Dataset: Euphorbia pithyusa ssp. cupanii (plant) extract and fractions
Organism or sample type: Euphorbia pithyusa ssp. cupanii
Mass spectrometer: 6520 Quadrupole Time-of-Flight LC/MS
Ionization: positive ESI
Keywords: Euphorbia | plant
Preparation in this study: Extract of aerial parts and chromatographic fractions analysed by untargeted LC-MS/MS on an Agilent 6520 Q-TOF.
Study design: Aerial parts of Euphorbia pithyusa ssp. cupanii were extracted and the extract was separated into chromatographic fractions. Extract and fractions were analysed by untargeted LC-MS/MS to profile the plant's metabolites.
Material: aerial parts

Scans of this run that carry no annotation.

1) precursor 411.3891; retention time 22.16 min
tall (30-100%): 55.062	67.061	81.079	95.094	105.079	107.095	109.111	119.094	123.125	135.127

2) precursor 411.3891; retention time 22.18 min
tall (30-100%): 81.080	83.095	91.064	93.079	95.096	107.094	109.111	109.117	133.112	137.143

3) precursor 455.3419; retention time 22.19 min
tall (30-100%): 93.078	109.112	120.100	161.142	198.770 | medium (5-30%): 58.067	93.098	120.108	161.156	161.166

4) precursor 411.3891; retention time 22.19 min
tall (30-100%): 69.079	95.095	109.111	133.112	135.125	187.159 | medium (5-30%): 71.093	79.065	91.064	93.079

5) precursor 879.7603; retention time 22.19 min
tall (30-100%): 451.365	451.383 | medium (5-30%): 81.082	81.090	452.366

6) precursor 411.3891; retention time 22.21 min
tall (30-100%): 95.099	135.132 | medium (5-30%): 55.064	67.066	69.082	81.081	109.116	119.101	121.117	129.085

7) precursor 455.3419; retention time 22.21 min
tall (30-100%): 107.099	149.113 | medium (5-30%): 77.051	116.108	121.080	246.989	247.002	268.067	437.893	437.911

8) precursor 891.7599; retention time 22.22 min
tall (30-100%): 463.383 | medium (5-30%): 451.384	463.401	463.425	464.384 | short (0-5%): 577.396

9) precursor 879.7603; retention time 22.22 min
tall (30-100%): 451.383 | medium (5-30%): 451.398	451.421

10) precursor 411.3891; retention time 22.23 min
tall (30-100%): 81.082	85.077	95.099	97.113	107.099	109.116	121.115	121.122	135.133	147.134

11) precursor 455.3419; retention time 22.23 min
tall (30-100%): 121.118	159.099	203.159 | medium (5-30%): 111.057	121.126	159.112	255.161	255.174	392.474	437.370

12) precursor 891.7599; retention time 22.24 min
tall (30-100%): 463.364 | medium (5-30%): 451.361	463.405 | short (0-5%): 151.121	464.365

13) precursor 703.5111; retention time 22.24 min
tall (30-100%): 55.061	139.046	211.067	211.079	247.144	317.218	333.214	335.158	527.302	573.349

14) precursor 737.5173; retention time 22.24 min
tall (30-100%): 107.094	107.101	211.066	267.130	335.156	423.247	435.280	461.256	491.264	491.280

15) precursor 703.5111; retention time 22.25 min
tall (30-100%): 157.100	195.114	335.245	461.320	463.294	527.327	527.345	541.382	573.373 | medium (5-30%): 363.204

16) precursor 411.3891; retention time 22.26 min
tall (30-100%): 69.080	81.081	95.099	107.100	109.116	119.101	121.115	147.133	191.198	203.200

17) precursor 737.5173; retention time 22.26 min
tall (30-100%): 153.072	185.134	307.163	377.179	391.261	405.254	423.262	435.262	435.300	473.289

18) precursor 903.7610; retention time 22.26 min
tall (30-100%): 463.382 | medium (5-30%): 463.359	463.405	463.419	464.383

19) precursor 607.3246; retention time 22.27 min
tall (30-100%): 547.300	607.325 | medium (5-30%): 460.254	461.262	473.260	492.285	547.342	548.303	575.296	579.332

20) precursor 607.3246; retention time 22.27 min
tall (30-100%): 547.277 | medium (5-30%): 431.194	447.228	460.236	461.240	461.261	505.232	547.320	548.285	575.275

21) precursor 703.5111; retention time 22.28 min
tall (30-100%): 153.066	221.125	247.142	299.074	317.219	391.248	485.296	527.304	615.389	615.408

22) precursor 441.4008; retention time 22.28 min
tall (30-100%): 67.063	105.078	107.095	119.095	121.113	131.096	135.128	184.135	187.156 | medium (5-30%): 95.095

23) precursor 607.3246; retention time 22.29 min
tall (30-100%): 547.303	607.324 | medium (5-30%): 459.244	460.253	461.258	461.273	487.279	505.252	519.268	548.308

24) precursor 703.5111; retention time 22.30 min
tall (30-100%): 223.150	303.181	335.244	375.208	391.275	445.323	447.301	527.328	573.375	615.415

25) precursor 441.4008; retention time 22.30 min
tall (30-100%): 93.084	95.096	107.100	119.100	133.116	135.133	141.145	161.150	175.166	187.170

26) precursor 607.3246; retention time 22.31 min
tall (30-100%): 547.302	607.324 | medium (5-30%): 460.254	460.270	461.264	462.268	505.258	519.267	547.346	548.303

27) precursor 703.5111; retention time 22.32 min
tall (30-100%): 79.027	139.054	153.069	195.118	247.153	317.234	335.243	375.203	463.294	527.328

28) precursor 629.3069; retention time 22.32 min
tall (30-100%): 629.305 | medium (5-30%): 87.992	155.102	259.228	383.351	534.807 | short (0-5%): 51.919	259.246	544.360	614.285

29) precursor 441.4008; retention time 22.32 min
tall (30-100%): 71.062	81.082	83.099	99.093	109.115	121.117	129.086	151.164	187.167	212.176

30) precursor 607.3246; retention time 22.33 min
tall (30-100%): 547.302	607.323 | medium (5-30%): 447.251	460.254	461.258	505.253	519.267	547.344	548.304 | short (0-5%): 492.280

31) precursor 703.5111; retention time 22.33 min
tall (30-100%): 79.028	139.052	247.150	303.179	527.327	615.419 | medium (5-30%): 81.083	143.087	335.242	597.411

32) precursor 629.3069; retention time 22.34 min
tall (30-100%): 81.084	484.252	528.244	629.305 | medium (5-30%): 215.037	246.802	249.132	249.145	514.590	528.263

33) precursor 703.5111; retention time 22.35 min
tall (30-100%): 335.244	391.274	527.330	615.420 | medium (5-30%): 139.052	211.077	247.150	303.180	375.203	527.350

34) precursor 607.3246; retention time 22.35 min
tall (30-100%): 547.301	607.325 | medium (5-30%): 95.100	447.244	459.248	460.257	461.264	473.259	547.339	548.309

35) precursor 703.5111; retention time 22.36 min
tall (30-100%): 235.149	303.179	335.244	351.207	391.269	431.264	527.327	597.408	615.420 | medium (5-30%): 118.053

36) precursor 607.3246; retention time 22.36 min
tall (30-100%): 547.301	607.322 | medium (5-30%): 431.216	433.266	445.228	460.250	461.257	505.250	547.324	547.349

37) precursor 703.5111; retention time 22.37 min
tall (30-100%): 153.070	155.126	223.153	267.144	291.179	303.180	391.270	445.282	527.329	615.420

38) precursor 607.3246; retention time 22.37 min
tall (30-100%): 460.251	547.302	547.322	607.323 | medium (5-30%): 461.256	473.262	492.285	505.253	547.346	578.280

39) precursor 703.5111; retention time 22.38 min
tall (30-100%): 79.028	81.080	139.053	223.152	303.180	317.230	391.271	527.327	597.411	615.419

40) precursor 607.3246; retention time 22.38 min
tall (30-100%): 547.299	607.326 | medium (5-30%): 107.100	263.147	430.205	445.234	460.259	461.265	547.343	575.295

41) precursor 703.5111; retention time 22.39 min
tall (30-100%): 139.052	303.180	335.244	351.202	391.272	463.294	475.298	527.328	597.412	615.419

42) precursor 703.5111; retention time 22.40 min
tall (30-100%): 139.051	303.181	335.244	373.257	463.293	475.293	527.328	597.408	615.419	615.441

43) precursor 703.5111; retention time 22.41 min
tall (30-100%): 79.025	211.069	335.228	375.192	433.264	463.275	475.275	502.372	597.379	615.394

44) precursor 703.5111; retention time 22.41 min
tall (30-100%): 211.079	223.150	247.151	303.180	335.242	375.203	391.274	487.291	502.393	527.329

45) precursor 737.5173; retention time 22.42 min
tall (30-100%): 53.011	79.027	153.069	195.118	211.113	223.153	323.170	423.263	491.292	565.397

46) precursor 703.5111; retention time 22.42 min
tall (30-100%): 81.079	138.037	139.046	153.062	335.232	375.188	445.266	463.276	527.307	615.395

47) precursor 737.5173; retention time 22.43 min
tall (30-100%): 139.048	139.057	177.065	239.136	282.158	339.149	479.272	491.275	504.392	565.382

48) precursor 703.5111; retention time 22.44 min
tall (30-100%): 79.027	139.053	153.067	247.152	391.272	433.283	447.297	527.329	597.405	615.423

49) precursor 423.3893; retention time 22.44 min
tall (30-100%): 67.065	81.083	91.066	95.100	121.118	123.131	133.115	135.098	173.152	199.169

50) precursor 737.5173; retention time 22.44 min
tall (30-100%): 138.044	223.154	249.131	295.171	323.170	391.203	405.248	423.259	435.261	678.533

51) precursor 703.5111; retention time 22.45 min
tall (30-100%): 79.024	139.046	153.063	211.070	223.141	311.160	323.159	463.275	487.277	527.308

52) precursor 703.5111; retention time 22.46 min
tall (30-100%): 79.025	139.047	153.062	223.142	267.133	303.169	379.221	431.250	527.307	615.391

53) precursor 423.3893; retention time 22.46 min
tall (30-100%): 55.062	119.096	123.090	147.128 | medium (5-30%): 69.078	105.080	107.095	119.107	135.126	201.138

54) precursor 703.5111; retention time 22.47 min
tall (30-100%): 79.028	138.046	139.052	183.117	207.120	223.152	433.280	463.293	487.299	615.421

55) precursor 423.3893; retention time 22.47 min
tall (30-100%): 67.067	69.081	81.082	93.083	95.098	105.082	107.099	119.100	131.101	149.150

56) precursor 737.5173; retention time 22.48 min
tall (30-100%): 209.136	239.146	353.292	435.263 | medium (5-30%): 183.117	218.216	267.140	307.173	366.265	405.258

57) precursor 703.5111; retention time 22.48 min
tall (30-100%): 207.110	209.127	223.140	263.136	267.129	303.168	335.230	463.278	487.275	615.391

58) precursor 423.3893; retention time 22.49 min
tall (30-100%): 57.078	69.078	81.079	91.064	93.080	105.080	107.095	119.094	123.127	145.110

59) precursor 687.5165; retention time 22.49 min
tall (30-100%): 81.079	108.090	139.047	263.172	317.215	323.149	349.174	391.261	599.391	669.469

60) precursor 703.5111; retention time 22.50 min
tall (30-100%): 79.025	139.048	263.136	335.232	391.256	463.276	487.279 | medium (5-30%): 138.039	223.144	335.158

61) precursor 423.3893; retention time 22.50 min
tall (30-100%): 67.063	81.078	93.080	95.094	105.078	107.097	121.111	133.112	147.127	159.128

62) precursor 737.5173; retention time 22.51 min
tall (30-100%): 207.110	435.245 | medium (5-30%): 125.106	198.061	207.119	223.142	251.134	339.147	391.219	489.256

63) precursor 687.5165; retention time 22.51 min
tall (30-100%): 83.058	109.111	207.106	217.206	235.143	247.140	325.174	599.400	599.419 | medium (5-30%): 449.299

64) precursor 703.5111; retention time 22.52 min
tall (30-100%): 207.120	263.147	487.297	557.376	615.421 | medium (5-30%): 79.028	253.125	445.287	463.295	575.387

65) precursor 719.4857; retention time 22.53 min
tall (30-100%): 90.991	195.116	195.130	319.264	345.139	391.213	393.222	462.262	543.432	599.063

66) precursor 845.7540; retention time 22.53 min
tall (30-100%): 67.066	109.116	137.148	149.148	163.129	213.185	245.211	267.158	299.327	637.573

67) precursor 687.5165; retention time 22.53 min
tall (30-100%): 227.124	241.163	309.171	319.246	375.281	447.295	509.351	559.392	599.426	599.446

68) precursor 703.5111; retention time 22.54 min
tall (30-100%): 207.119	247.149	263.147	487.297 | medium (5-30%): 57.045	445.281	461.275	487.316	575.384	615.421

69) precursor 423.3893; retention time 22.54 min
tall (30-100%): 93.083	95.098	107.099	109.114	119.100	121.116	123.130	133.118	147.134 | medium (5-30%): 161.152

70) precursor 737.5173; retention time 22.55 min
tall (30-100%): 57.081	222.144	267.142	435.237	435.263	571.416 | medium (5-30%): 109.040	198.068	319.253	519.280

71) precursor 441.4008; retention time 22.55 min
tall (30-100%): 69.081	81.082	105.086	107.100	119.118	121.116	137.148	159.132 | medium (5-30%): 135.131	187.167

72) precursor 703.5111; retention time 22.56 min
tall (30-100%): 211.076	223.151	263.145	335.172	405.250	435.264	463.294	487.296	615.420 | medium (5-30%): 391.271

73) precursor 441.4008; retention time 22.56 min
tall (30-100%): 55.065	69.082	79.066	81.082	95.098	163.167	187.165 | medium (5-30%): 71.096	159.132	161.147

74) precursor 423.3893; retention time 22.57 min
tall (30-100%): 67.066	79.066	109.116	119.102	133.116	135.134	147.136	224.179 | medium (5-30%): 121.118	189.183

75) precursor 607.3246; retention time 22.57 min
tall (30-100%): 547.301 | medium (5-30%): 445.231	447.243	459.244	461.258	515.276	547.321	547.342	547.360	607.322

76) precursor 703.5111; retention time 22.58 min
tall (30-100%): 138.046	207.118	211.078	263.146	279.146	303.181	463.295	487.294	487.314	527.332

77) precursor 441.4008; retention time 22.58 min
tall (30-100%): 55.065	69.081	79.066	81.082	83.063	83.099	95.098	135.131	137.147	159.131

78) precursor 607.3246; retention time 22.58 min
tall (30-100%): 547.304	547.322	607.326 | medium (5-30%): 431.209	446.243	507.376	519.274	519.297	532.275	548.310

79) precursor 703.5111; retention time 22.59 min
tall (30-100%): 207.119	223.151	335.170	405.256	461.277	463.295	487.295	527.330 | medium (5-30%): 263.147	267.144

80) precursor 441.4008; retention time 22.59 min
tall (30-100%): 55.065	81.081	95.099	107.098	121.116	123.134	135.133	147.132 | medium (5-30%): 83.061	133.115

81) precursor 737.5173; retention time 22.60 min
tall (30-100%): 195.121	207.121	251.147	411.263	435.265	565.398 | medium (5-30%): 282.167	323.172	337.261	411.278

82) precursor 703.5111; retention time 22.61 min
tall (30-100%): 263.144	317.233	463.295	475.295	487.295	503.330	527.325	557.371 | medium (5-30%): 311.169	447.260

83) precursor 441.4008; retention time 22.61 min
tall (30-100%): 93.083	95.099	107.098	119.102	123.132	161.149 | medium (5-30%): 55.065	71.097	81.082	105.082

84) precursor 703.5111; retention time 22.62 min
tall (30-100%): 139.052	207.115	207.126	263.146	335.170	447.263	463.292	487.294	527.329	527.345

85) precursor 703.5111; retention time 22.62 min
tall (30-100%): 263.148	333.229	447.261	487.295	527.328	555.361 | medium (5-30%): 253.125	503.326	527.344	573.374

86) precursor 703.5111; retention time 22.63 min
tall (30-100%): 447.260	447.274	487.296	488.299	527.329	573.374 | medium (5-30%): 263.146	435.263	487.315	557.371

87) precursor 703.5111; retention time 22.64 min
tall (30-100%): 55.029	93.083	247.152	263.147	335.170	447.264	463.293	487.297	527.332	617.438

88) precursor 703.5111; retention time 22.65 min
tall (30-100%): 138.037	263.136	447.242	463.275	487.277	527.307	573.348 | medium (5-30%): 335.156	445.262	475.276

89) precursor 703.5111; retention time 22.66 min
tall (30-100%): 447.242	487.276 | medium (5-30%): 153.060	263.135	287.174	333.210	447.260	487.293	527.310	573.343

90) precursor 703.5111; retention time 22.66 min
tall (30-100%): 263.148	447.263	487.298 | medium (5-30%): 207.119	247.150	333.230	365.217	527.330	573.374	577.398

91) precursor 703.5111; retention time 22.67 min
tall (30-100%): 263.134	447.245	487.275 | medium (5-30%): 335.152	423.244	435.245	447.273	527.304	555.336	577.385

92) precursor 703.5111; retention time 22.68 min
tall (30-100%): 211.078	241.166	447.264	527.329	573.367 | medium (5-30%): 263.150	335.176	461.281	487.303	575.384

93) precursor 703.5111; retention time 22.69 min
tall (30-100%): 335.156	423.244	447.245	487.279	527.305	573.350 | medium (5-30%): 247.142	447.281	555.337	639.432

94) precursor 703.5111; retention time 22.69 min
tall (30-100%): 447.264	447.284	487.296	527.329	573.370 | medium (5-30%): 263.151	475.369	487.314	527.341	573.387

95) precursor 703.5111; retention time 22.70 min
tall (30-100%): 122.114	323.156	335.158	447.243	487.274	487.296	527.304	573.344 | medium (5-30%): 363.222	447.265

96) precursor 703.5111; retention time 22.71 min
tall (30-100%): 135.128	263.136	281.148	337.203	447.244	447.261 | medium (5-30%): 181.090	309.143	487.277	503.313

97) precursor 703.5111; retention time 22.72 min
tall (30-100%): 359.214	447.263	487.298	527.333	557.373	573.370	599.431 | medium (5-30%): 282.167	487.318	489.349

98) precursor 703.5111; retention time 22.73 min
tall (30-100%): 225.095	435.261	447.261	487.296	527.329	573.383 | medium (5-30%): 378.258	503.326	527.348	555.359

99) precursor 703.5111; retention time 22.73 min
tall (30-100%): 223.116	317.204	447.267	487.284	603.381 | medium (5-30%): 69.081	263.142	289.280	309.189	471.375

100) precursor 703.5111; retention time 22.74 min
tall (30-100%): 447.245	515.307 | medium (5-30%): 291.207	391.259	393.238	393.254	483.276	487.266	487.278	599.400

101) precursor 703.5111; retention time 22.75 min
tall (30-100%): 417.321	447.265	487.298	527.332 | medium (5-30%): 333.231	447.281	475.290	487.312	575.385	617.436

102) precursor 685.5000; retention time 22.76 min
tall (30-100%): 187.127	301.200	317.231	317.243	363.203	391.268	445.283	486.318	501.353	597.404

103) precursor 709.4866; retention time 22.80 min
tall (30-100%): 79.023	139.046	153.063	223.143	249.197	341.222	351.189	381.114	507.371	507.383

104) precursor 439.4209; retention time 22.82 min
tall (30-100%): 57.078	69.079	79.064	107.098	109.113	121.075	135.127	135.136	158.121	231.186

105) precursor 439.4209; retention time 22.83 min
tall (30-100%): 69.081	95.101	105.083	121.079	121.115	123.130	131.102	133.116	149.149	295.265

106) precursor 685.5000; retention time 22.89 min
tall (30-100%): 67.061	198.062	295.166	317.221	319.238	321.173	373.245	375.261	597.386	639.428

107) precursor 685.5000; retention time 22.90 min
tall (30-100%): 129.067	317.232	334.195	373.222	373.261	407.266	515.372	555.436	569.413	597.412

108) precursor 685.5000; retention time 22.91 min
tall (30-100%): 133.118	317.233	375.277	513.344	555.360	557.379	597.406	598.417	667.487	685.508

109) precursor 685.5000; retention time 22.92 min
tall (30-100%): 249.128	317.234	319.250	361.188	373.264	555.358	597.406	599.419	599.443 | medium (5-30%): 447.301

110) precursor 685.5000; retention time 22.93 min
tall (30-100%): 225.130	597.404 | medium (5-30%): 85.041	164.131	319.250	373.262	432.276	557.366	597.426	667.531

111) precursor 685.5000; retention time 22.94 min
tall (30-100%): 129.070	198.070	307.176	317.237	333.188	597.413 | medium (5-30%): 319.253	475.301	555.368	556.318

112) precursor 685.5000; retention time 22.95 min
tall (30-100%): 198.067	247.154	303.178	319.293	337.185	373.266	389.165	557.377	557.418	597.409

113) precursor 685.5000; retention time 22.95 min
tall (30-100%): 162.926	317.230	335.170	555.358	557.413	569.407	597.401	599.424 | medium (5-30%): 351.237	447.299

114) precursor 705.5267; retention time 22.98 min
tall (30-100%): 67.065	213.182	223.073	237.092	281.159	303.176	333.194	503.336	515.327	585.420

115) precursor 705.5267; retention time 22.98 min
tall (30-100%): 119.060	121.115	138.046	153.070	211.076	223.150	295.176	375.202	515.327	515.344

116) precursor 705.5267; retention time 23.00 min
tall (30-100%): 81.081	81.089	117.064	124.086	177.173	419.289	515.304	599.400	603.402	603.421

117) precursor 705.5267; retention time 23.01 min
tall (30-100%): 55.064	153.070	211.078	223.153	225.185	305.159	317.232	350.233	375.207	585.409

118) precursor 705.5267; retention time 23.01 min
tall (30-100%): 53.011	211.078	211.091	223.151	353.216	403.275	505.337	599.429	617.429 | medium (5-30%): 375.274
